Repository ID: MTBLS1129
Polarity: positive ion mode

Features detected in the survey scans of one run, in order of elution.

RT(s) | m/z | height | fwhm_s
246 | 542.016 | 3.7e4 | 2
246 | 539.512 | 3.1e4 | 2
246 | 806.976 | 3.0e4 | 2
246 | 538.158 | 2.7e4 | 2
246 | 645.369 | 2.3e4 | 2
246 | 539.168 | 2.3e4 | 2
246 | 652.978 | 2.1e4 | 1
246 | 650.375 | 2.0e4 | 1
246 | 540.810 | 2.0e4 | 2
246 | 633.586 | 1.9e4 | 1
246 | 541.810 | 1.8e4 | 1
246 | 658.202 | 4.8e4 | 2
246 | 652.608 | 4.5e4 | 1
246 | 551.505 | 4.3e4 | 2
246 | 546.679 | 4.1e4 | 2
246 | 549.346 | 3.6e4 | 1
246 | 540.993 | 3.4e4 | 2
246 | 551.831 | 3.4e4 | 2
246 | 657.403 | 3.4e4 | 2
246 | 653.599 | 3.3e4 | 2
246 | 548.164 | 3.3e4 | 2
246 | 817.984 | 3.3e4 | 2
246 | 551.666 | 3.2e4 | 2
246 | 647.607 | 2.8e4 | 2
246 | 542.670 | 2.7e4 | 2
246 | 658.981 | 2.7e4 | 2
246 | 820.478 | 2.5e4 | 1
246 | 810.998 | 1.9e4 | 2
246 | 645.796 | 1.9e4 | 1
246 | 820.227 | 1.9e4 | 2
246 | 541.654 | 1.8e4 | 2
246 | 658.380 | 1.7e4 | 2
246 | 558.178 | 5.1e4 | 2
246 | 827.253 | 5.0e4 | 2
246 | 558.840 | 4.9e4 | 2
246 | 826.013 | 4.7e4 | 1
246 | 667.006 | 4.6e4 | 2
246 | 661.212 | 4.0e4 | 2
246 | 548.334 | 3.7e4 | 2
246 | 666.213 | 3.3e4 | 1
246 | 656.410 | 3.2e4 | 2
246 | 828.993 | 2.8e4 | 1
246 | 658.581 | 2.7e4 | 2
246 | 546.519 | 2.6e4 | 2
246 | 560.677 | 2.5e4 | 2
246 | 552.665 | 2.5e4 | 1
246 | 549.160 | 2.3e4 | 2
246 | 668.990 | 1.7e4 | 2
246 | 670.589 | 1.7e4 | 1
247 | 554.022 | 5.1e4 | 2
247 | 556.686 | 4.9e4 | 2
247 | 554.671 | 4.9e4 | 2
247 | 565.530 | 3.9e4 | 2
247 | 667.387 | 3.7e4 | 2
247 | 563.007 | 3.5e4 | 2
247 | 671.007 | 3.3e4 | 2
247 | 670.218 | 3.3e4 | 2
247 | 667.789 | 3.2e4 | 2
247 | 561.181 | 3.1e4 | 2
247 | 661.411 | 3.1e4 | 2
247 | 559.674 | 3.1e4 | 2
247 | 671.210 | 2.4e4 | 2
247 | 670.417 | 2.1e4 | 3
247 | 671.388 | 1.8e4 | 2
247 | 660.002 | 1.8e4 | 1
247 | 309.190 | 1.4e4 | 3
247 | 838.266 | 4.5e4 | 2
247 | 566.503 | 4.4e4 | 2
247 | 568.856 | 4.3e4 | 2
247 | 572.854 | 4.3e4 | 2
247 | 667.588 | 3.5e4 | 2
247 | 839.011 | 3.4e4 | 2
247 | 676.393 | 3.4e4 | 2
247 | 839.751 | 3.3e4 | 2
247 | 839.999 | 3.0e4 | 1
247 | 560.166 | 2.8e4 | 2
247 | 678.819 | 2.7e4 | 2
247 | 676.191 | 2.6e4 | 1
247 | 577.332 | 2.5e4 | 3
247 | 679.594 | 2.5e4 | 2
247 | 678.592 | 2.2e4 | 2
247 | 563.671 | 2.2e4 | 2
247 | 568.178 | 2.2e4 | 2
247 | 567.323 | 2.1e4 | 1
247 | 578.332 | 2.1e4 | 2
247 | 673.830 | 4.9e4 | 2
247 | 564.684 | 4.7e4 | 3
247 | 562.013 | 4.5e4 | 2
247 | 573.683 | 4.2e4 | 2
247 | 570.349 | 4.2e4 | 2
247 | 848.028 | 4.0e4 | 2
247 | 569.030 | 4.0e4 | 2
247 | 570.174 | 3.7e4 | 2
247 | 849.266 | 3.6e4 | 2
247 | 679.810 | 3.3e4 | 1
247 | 568.532 | 3.3e4 | 2
247 | 582.688 | 3.2e4 | 2
247 | 569.177 | 3.1e4 | 2
247 | 679.023 | 3.1e4 | 2
247 | 687.828 | 2.8e4 | 1
